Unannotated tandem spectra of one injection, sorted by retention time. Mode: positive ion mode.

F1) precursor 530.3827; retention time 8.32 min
strong (>30%): 518.8863 519.3919 519.8863 521.3641 527.4012 527.9038 528.4032 530.3804
medium (5-30%): 133.0836 173.1511 177.1086 221.1346 265.1643 341.3431 384.2338 393.2380 395.2244 421.2410 511.3787 520.3928 521.8630 522.3673
weak (<5%): 210.1290 395.7266 406.2462 469.3494 524.9042

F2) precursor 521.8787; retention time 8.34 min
strong (>30%): 173.1522 510.8908 511.3922 513.3682 519.4033 519.9054 521.8810
medium (5-30%): 115.1105 117.0895 175.1313 214.1526 231.1937 233.1745 241.1987 243.1728 269.7166 270.2194 272.1954 272.6982 289.2361 298.7381 301.2150 347.2784 405.3166 511.8974 512.3929 513.8715 514.3706

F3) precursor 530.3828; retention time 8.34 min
strong (>30%): 518.8852 519.3903 521.3647 527.4002 527.9016 528.4028 530.3802
medium (5-30%): 102.0674 124.0797 131.0696 133.0852 177.1095 210.1117 230.1535 243.1512 321.2707 358.2636 373.2094 377.2176 392.7483 395.2228 510.8749 519.8910 520.3951 521.8672 522.3697 525.2917 528.3137

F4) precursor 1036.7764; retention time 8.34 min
strong (>30%): 1036.7699
medium (5-30%): 511.3086 567.3426 1033.6746

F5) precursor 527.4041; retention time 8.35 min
strong (>30%): 518.8878 527.4036
medium (5-30%): 133.0829 519.3884 521.3638 521.8750 524.3587 524.4022 524.8600 525.3595 525.8737
weak (<5%): 123.0396 141.1201 229.1414 232.1302 245.0643 293.1355 339.2953 375.2130 377.8094 420.3925 431.2645 473.8524 493.3967 508.4552 520.3867 525.4571 525.8239

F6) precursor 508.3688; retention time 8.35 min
strong (>30%): 496.8753 497.3760 499.3541 499.8506 505.3882 505.8880 506.3891 508.3702
medium (5-30%): 115.1093 117.0876 133.0849 173.1526 177.1104 221.1373 231.1938 233.1732 241.2008 269.7190 358.7650 362.2224 373.2123 385.3724 481.2645 488.3575 488.8859 497.8778 498.3798 500.3591

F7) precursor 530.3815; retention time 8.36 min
strong (>30%): 518.8838 519.3872 527.3970 527.9033 528.4107 530.3793
medium (5-30%): 102.0680 207.1395 221.1819 223.0932 251.1332 252.1487 264.0555 267.1824 276.1479 277.1763 295.6975 339.2841 373.2131 376.2459 393.7606 493.3914 494.3961 514.4783 521.3534 521.8640 522.3612 528.4707

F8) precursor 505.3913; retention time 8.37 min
strong (>30%): 496.8735 497.3786 505.3885
medium (5-30%): 131.0719 133.0842 173.1553 221.1370 232.1333 233.1721 370.7328 488.3685 497.8803 498.3804 499.3084 499.3520 499.8528
weak (<5%): 102.0667 105.0645 118.0987 124.0775 245.1889 276.1579 291.2109 340.2080 362.2410 400.3211 421.8329 496.0357

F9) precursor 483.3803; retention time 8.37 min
strong (>30%): 133.0858 474.8595 475.3623 477.3408 481.3628 483.3743
medium (5-30%): 113.0611 188.1033 199.1108 221.1346 231.2043 254.1353 259.9173 265.1653 317.7028 340.2092 341.2223 341.3398 348.7149 351.2061 400.7906 402.1969 466.3651 475.8643 476.3692 477.8430 478.3382 481.2624

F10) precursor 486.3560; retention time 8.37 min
strong (>30%): 133.0830 474.8618 475.3622 475.8626 477.3392 477.8375 483.3734 484.3829 486.3528
medium (5-30%): 124.0088 135.1132 177.1091 247.1760 283.1765 287.1752 333.1866 341.3406 348.7189 351.1946 385.3661 393.3072 402.8152 466.3520 476.3716 478.3373 478.8415 483.8741 484.5833

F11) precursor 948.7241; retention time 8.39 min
strong (>30%): 948.7191
weak (<5%): 105.0665 109.1050 117.0910 127.1480 133.0843 175.0950 177.1092 227.2070 253.2866 253.9959 265.1630 293.1968 309.1900 323.1014 342.0440 342.3456 529.3098 531.3129 543.2532 638.3881 642.5139 707.4707 813.5239 931.6932 932.6895 941.3812 946.7125

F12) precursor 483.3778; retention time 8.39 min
strong (>30%): 474.8615 475.3632 477.3420 477.8435 483.3751
medium (5-30%): 124.0775 133.0851 135.1155 141.1135 232.1242 252.1614 258.2308 265.1649 276.1487 297.3100 341.3451 349.2268 351.2040 358.7643 385.3671 436.9811 445.7651 475.8611 476.3656 478.3381 480.3186 481.2552 481.3629

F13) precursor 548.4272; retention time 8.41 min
strong (>30%): 539.9133 540.4098 548.4235
medium (5-30%): 115.1110 117.0911 171.1437 173.1517 175.1278 214.1482 219.0522 229.1411 231.1939 232.1787 233.1719 269.7176 279.2323 282.2170 299.2320 357.2858 481.3693 481.8623 531.3862 537.0001 537.9556 540.9155 542.3893 542.8922 543.4061

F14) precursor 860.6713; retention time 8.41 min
strong (>30%): 860.6652
medium (5-30%): 133.0894 843.6407 844.6368 845.6431 858.6489
weak (<5%): 120.0861 131.0696 149.0897 173.1562 175.0897 177.1107 222.1498 233.1704 265.1690 289.2442 295.1712 299.2466 309.1756 331.1778 339.3430 341.3400 353.2087 397.2322 529.3395 652.4904 802.9901 838.2138

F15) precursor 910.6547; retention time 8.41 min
strong (>30%): 910.6506
medium (5-30%): 906.6965 907.7058
weak (<5%): 111.0763 159.1036 185.0751 204.1487 276.1578 282.9490 284.2648 310.2029 355.1020 378.4125 383.2701 386.8164 415.1909 431.2645 437.2637 479.3778 576.0656 602.4733 615.4304 623.3373 888.0743 905.7062 907.6224 908.5788 908.6896

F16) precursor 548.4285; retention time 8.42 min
strong (>30%): 539.9113 540.4127 548.4249
medium (5-30%): 115.1105 117.0903 173.1522 231.1961 243.1743 251.1861 269.7194 289.2419 299.2444 540.9161 542.3884 542.8917
weak (<5%): 175.1308 185.1319 214.1529 233.1744 270.2211 272.1958 298.7391 301.7157 327.7594 357.2783 539.4916 541.4157 546.3259

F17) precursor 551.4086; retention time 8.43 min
strong (>30%): 173.1517 539.9134 540.4127 542.8864 548.4241 548.9251 551.4042
medium (5-30%): 115.1117 117.0894 185.1337 214.1558 231.1920 233.1728 243.1741 269.7160 272.1940 298.7368 299.2464 301.2115 331.2104 371.2351 540.0041 540.9143 541.4156 542.3885 543.3900 543.8931 549.4269

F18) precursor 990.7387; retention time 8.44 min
strong (>30%): 990.7269
medium (5-30%): 173.1533 192.9440 227.2041 231.1917 237.1706 256.2251 301.1324 366.3202 396.0048 413.2628 432.8639 574.2919 712.2646 821.5933 822.6048 822.7329 897.0256 949.6809 986.7159 987.6763

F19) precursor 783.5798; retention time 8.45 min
strong (>30%): 393.2945 394.2997 413.2663
medium (5-30%): 115.1060 123.1167 135.1155 161.9020 189.0041 221.1405 229.2156 231.1905 241.2048 249.1836 255.2299 269.7121 291.2200 298.7378 301.2171 330.2414 397.3273 414.2724 415.2620 584.7015 646.4357 780.5850 781.0775 781.5870 783.5794

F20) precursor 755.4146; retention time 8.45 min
strong (>30%): 365.1349
medium (5-30%): 133.0872 173.1540 175.1364 202.1142 205.1015 229.2133 231.1927 237.2226 241.1950 261.2074 269.7236 272.1942 286.2527 297.1729 299.2294 301.7142 307.2441 312.7292 331.2538 344.1578 353.2050 366.1382 387.1606 413.2648 751.5639 752.5856 753.0854

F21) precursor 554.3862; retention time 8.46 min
strong (>30%): 550.9026 551.4058 551.9050 554.3851
medium (5-30%): 173.1521 214.1526 231.1920 243.1725 272.1968 542.3901 542.8926 543.3943 552.4087
weak (<5%): 115.1111 174.1581 185.1330 233.1742 272.6980 301.2148 301.7181 330.7393 347.2758 389.2493 447.2975 487.3227 543.8910 544.3973 552.4804

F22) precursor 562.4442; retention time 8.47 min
strong (>30%): 550.3743 553.9240 554.4278 558.8896 559.3934 559.8720 562.4440
medium (5-30%): 124.0487 173.1521 191.0268 199.1349 231.1945 236.0789 249.1555 281.1812 283.2610 294.3112 312.7470 330.2452 342.2795 476.9175 539.9146 546.0282 551.3773 551.8787 554.9310 560.3978 560.8495

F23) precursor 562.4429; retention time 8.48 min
strong (>30%): 562.4437
medium (5-30%): 97.0632 107.9700 115.1091 117.0962 173.1505 231.1975 249.0656 280.1848 285.2513 290.2392 291.2257 298.7413 432.3222 539.9059 540.4138 546.4462 546.8832 550.8792 553.9257 554.4268 554.9280 558.8853 559.3795 559.4326 559.8940 560.3625 560.8609

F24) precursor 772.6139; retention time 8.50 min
strong (>30%): 772.6117
medium (5-30%): 133.0874 227.1979 341.3370 755.5917 756.5881 770.5957
weak (<5%): 173.1484 175.0977 177.1081 177.1398 185.1293 203.1642 215.1562 221.1310 228.2062 231.1939 240.1530 269.7201 275.1775 282.2272 298.7413 310.2135 325.1883 356.7863 358.2712 386.3709 759.6361

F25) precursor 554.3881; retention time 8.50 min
strong (>30%): 550.9031 551.4053 551.9057 554.3847
medium (5-30%): 115.1108 173.1523 214.1547 231.1944 243.1744 272.1977 272.6989 301.2160 542.3890 542.8909 543.3901 543.8943 552.4081
weak (<5%): 117.0896 185.1331 233.1733 244.1772 273.1971 301.7190 330.2395 359.7628 369.2657 371.2387 544.4020

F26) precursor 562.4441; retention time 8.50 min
strong (>30%): 559.3896 562.4398
medium (5-30%): 115.1095 117.0919 173.1518 174.1555 193.1430 233.1608 251.1553 257.2095 290.2443 307.1900 356.7788 423.1979 539.9185 545.4290 551.3818 551.8745 553.9285 554.3617 554.4305 554.9338 558.8956 559.8619 560.3691 560.4356

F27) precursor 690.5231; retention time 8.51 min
strong (>30%): 690.5186
medium (5-30%): 145.1208 669.5533 670.5362 686.5057 686.5642 687.4839 687.5671 688.5670
weak (<5%): 116.0851 117.0920 125.0932 177.1095 177.1293 215.0979 222.1174 262.1982 265.9621 283.2651 311.3001 413.4025 420.3766 424.8233 426.3368 517.2197 634.3511 688.6122 688.9939

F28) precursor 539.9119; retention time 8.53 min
strong (>30%): 115.1099 173.1522 231.1944 298.7379 539.9117
medium (5-30%): 115.0730 117.0896 174.1549 175.1297 185.1330 214.1535 232.1980 233.1743 241.2001 243.1727 249.2050 269.7184 270.2194 272.1959 289.2366 291.2148 299.2394 301.2175 301.7161 327.7627 347.2763 356.7914 405.3202

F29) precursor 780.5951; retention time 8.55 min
strong (>30%): 780.5942
medium (5-30%): 115.1120 117.0877 137.1057 138.1155 155.1264 161.1212 173.1510 174.1544 175.1347 189.1791 225.1440 232.2000 233.1755 255.2315 257.1361 330.7366 443.3297 506.2858 599.4565 645.4837 650.2173 693.9872 728.9857 777.5743 778.6755 778.9194 779.0637

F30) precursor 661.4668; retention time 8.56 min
strong (>30%): 661.4647
medium (5-30%): 121.0992 133.0839 135.1155 149.1299 161.0607 173.1542 221.1346 233.1280 233.1735 260.9247 262.8423 268.2332 283.2615 286.1721 297.0427 306.8609 327.2962 383.2586 411.3634 509.4491 543.0819 555.2842 602.4760 613.4937 618.3588 622.4493 659.5101

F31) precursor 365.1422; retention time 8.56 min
strong (>30%): 141.1603 154.9951 181.0510 217.0266 246.0520 348.2638

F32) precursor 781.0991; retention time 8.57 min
strong (>30%): 781.0958
medium (5-30%): 101.0971 115.1127 117.0895 173.1516 174.1563 175.1308 231.1943 233.1756 772.5827 775.0692 779.5796
weak (<5%): 97.1044 220.1512 269.7168 272.2040 298.7412 299.2397 413.2406 463.3616 503.3554 522.9959 698.7353 775.8870 777.8210 778.6707 778.9017 779.5120

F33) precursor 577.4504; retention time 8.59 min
strong (>30%): 568.9331 577.4443
medium (5-30%): 115.1080 117.0871 157.1186 173.1514 214.1528 215.1764 233.0671 243.1817 273.1649 289.2407 298.7402 299.2396 356.7785 366.2934 394.8146 554.3239 569.2002 569.4383 569.9330 571.4097 571.9111 572.4170 574.4117 574.8779 575.4099 575.4618

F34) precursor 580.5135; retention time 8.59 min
strong (>30%): 580.5132
medium (5-30%): 115.1143 117.0891 157.1012 173.1533 174.1574 175.1334 186.1341 214.1539 231.1938 233.1740 241.1954 243.1737 269.7156 270.2208 272.6968 291.2130 301.2194 327.2028 347.2737 349.2553 385.3592 429.2766 463.3695 499.2731 535.4536 536.4556 571.4070

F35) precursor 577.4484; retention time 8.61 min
strong (>30%): 568.9312 569.4343 577.4462
medium (5-30%): 115.1095 117.0903 173.1518 231.1928 243.1771 269.7178 298.7383 569.9378 571.4108 571.9105 574.4142
weak (<5%): 174.1555 175.1321 232.2006 233.1732 241.1985 272.1919 291.2253 299.2404 327.7589 328.2589 347.2765 356.7812 570.4331 575.4086

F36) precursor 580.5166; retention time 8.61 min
strong (>30%): 115.1097 173.1515 175.1308 185.1329 214.1546 231.1930 233.1738 243.1772 405.3220 580.5134
medium (5-30%): 117.0905 159.1385 176.1356 203.1632 232.1989 269.7170 272.1934 273.1604 289.2367 291.2167 298.7364 301.2136 330.2318 347.2769 407.2949 535.4594 569.9295 571.9113

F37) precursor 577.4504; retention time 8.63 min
strong (>30%): 568.9333 577.4462
medium (5-30%): 115.1104 117.0903 173.1528 231.1934 569.4356 569.9354 571.4107
weak (<5%): 174.1555 175.1333 233.1740 243.1758 251.1869 269.7188 272.1924 289.2367 298.7367 301.2195 327.7618 347.2794 356.7832 385.8014 405.3198 429.2799 570.4368 571.9087 572.4130

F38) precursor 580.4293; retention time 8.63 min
strong (>30%): 568.9345 569.4348 577.4449 577.9473 578.4490 580.4260
medium (5-30%): 115.1098 117.0905 173.1521 174.1536 214.1532 231.1934 243.1740 269.7144 289.2362 301.2185 327.7589 371.2399 569.9355 570.4368 571.4091 571.9127 572.4105
weak (<5%): 233.1753 272.1964 298.7394 299.2396 463.3553

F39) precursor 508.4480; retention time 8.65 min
strong (>30%): 491.4293
medium (5-30%): 112.1181 123.9402 133.0837 177.1060 178.1176 180.1346 183.2083 228.2032 239.1474 253.2856 259.1166 276.8853 297.3110 313.3117 337.0908 341.3376 357.3348 420.3805 425.3520 459.4012 468.7939 492.4319 493.3859 493.4355 505.3862 506.4620 508.4457

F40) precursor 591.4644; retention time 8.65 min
strong (>30%): 591.4606
medium (5-30%): 111.0428 117.0898 119.1012 299.2380 579.8940 582.9462 583.4427 587.9092 588.4081 588.9116 589.3762 589.5293
weak (<5%): 161.1289 172.1453 191.1037 209.1532 222.1470 265.2200 289.2394 309.2268 309.2793 312.7469 489.3368 569.4322 583.6109 584.4709 585.7550

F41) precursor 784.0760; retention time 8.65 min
strong (>30%): 780.5941 781.0956 781.5955 784.0774
medium (5-30%): 115.1094 117.0905 173.1534 174.1558 231.1924 233.1694 782.0960
weak (<5%): 115.0736 118.0944 142.0949 157.1189 175.1291 289.2305 301.2153 311.2215 313.2053 347.2668 387.2647 407.2967 429.2823 561.4182 772.5828 773.0829 781.3431

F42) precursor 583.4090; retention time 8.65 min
strong (>30%): 579.9249 580.4258 580.9258 583.4056
medium (5-30%): 115.1108 173.1525 214.1550 243.1752 571.4117 571.9108 572.4142 581.4268
weak (<5%): 116.1122 117.0889 231.1957 272.1928 272.6953 289.2376 301.2173 311.2170 330.2336 331.2371 371.2447 427.3101 429.2868 446.3234 564.3721 572.9172

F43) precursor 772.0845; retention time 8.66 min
strong (>30%): 173.1516 231.1958 772.0803
medium (5-30%): 115.1100 117.0894 150.1647 193.1463 213.1196 233.1729 251.1743 269.7136 291.2135 301.2270 328.2580 330.2375 349.2493 351.2574 356.7876 386.8127 405.3141 445.2952 535.2800 569.9171 632.4495 705.0721 717.1495 760.0198 769.5420

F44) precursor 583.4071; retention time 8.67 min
strong (>30%): 579.9246 580.4265 580.9265 583.4050
medium (5-30%): 115.1105 173.1519 185.1323 214.1531 231.1956 243.1762 272.1947 301.2146 571.4089 571.9132 572.4125 581.4285
weak (<5%): 117.0909 174.1576 233.1747 272.6962 289.2357 301.7179 311.2190 330.2379 330.7336 331.2362 371.2417 572.9165

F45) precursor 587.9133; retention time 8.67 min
strong (>30%): 587.9097
medium (5-30%): 115.1097 117.0890 135.0047 173.1523 185.1293 191.0131 215.1445 241.1925 461.2910 579.3989 579.9030 580.4333 580.9066 581.0885 582.9444 583.4529 584.4365 584.9086 585.4554 586.1030
weak (<5%): 222.1381 250.1702 387.2000 534.3835

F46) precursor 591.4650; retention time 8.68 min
strong (>30%): 591.4617
medium (5-30%): 115.1107 568.9270 580.3987 582.9468 583.4463 587.9149 588.4109 588.9079 589.3958 589.8884
weak (<5%): 117.0908 173.1505 191.0199 231.1953 252.1619 284.7445 291.2156 305.0874 338.2198 423.3329 563.3199 579.3815 579.8984 583.9208 583.9694 589.4416 589.5095

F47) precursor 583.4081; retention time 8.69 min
strong (>30%): 579.9244 580.4265 580.9274 583.4053
medium (5-30%): 115.1114 173.1523 214.1540 243.1757 272.1964 571.4114 571.9129 572.4134 581.4271
weak (<5%): 117.0897 185.1344 231.1938 241.1213 272.6954 273.1934 289.2364 301.2170 301.7184 311.2204 369.2591 429.2821 487.3231 572.9120

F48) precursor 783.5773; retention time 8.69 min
strong (>30%): 780.5941 781.0953 781.5966 783.5746
medium (5-30%): 115.1111 117.0905 173.1526 233.1713
weak (<5%): 115.0729 118.0910 159.1372 174.1524 175.1311 203.1586 231.1979 232.1974 289.2356 290.2337 369.2560 371.2403 487.3192 772.0776 772.1575 772.5824 774.5419 780.7532 781.3754

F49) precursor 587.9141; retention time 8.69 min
strong (>30%): 587.9106
medium (5-30%): 117.0904 173.1528 251.1574 289.2349 338.2186 539.2756 568.9351 571.4119 579.3939 579.9000 580.4064 582.9501 583.4545 583.9496 584.4101 584.9111 585.4540
weak (<5%): 231.1948 283.2268 309.2074 341.7865 367.2570 389.2527 521.4060 586.1016

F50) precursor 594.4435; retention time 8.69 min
strong (>30%): 591.4598 591.9639 592.4730 594.4405
medium (5-30%): 115.1103 231.1940 568.9297 569.4334 583.4454 583.9578 590.8918 591.3926 591.8756 592.3970
weak (<5%): 121.1058 174.1492 227.2012 257.2383 269.7169 327.7785 339.1272 342.2685 347.2768 348.2717 400.3125 551.1879 582.9481 586.0518

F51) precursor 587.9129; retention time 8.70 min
strong (>30%): 587.9092
medium (5-30%): 115.1103 117.0893 146.9972 173.1117 173.1524 204.9961 231.1917 249.0612 414.8263 568.9311 579.3983 579.9007 580.4158 581.4033 582.9452 583.4484 584.4075 585.4607
weak (<5%): 95.0872 141.0941 251.1586 309.2021 351.3094 367.2538 580.8937 582.4152

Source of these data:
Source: Homo sapiens
MS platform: maXis
Material: skin swab
Project: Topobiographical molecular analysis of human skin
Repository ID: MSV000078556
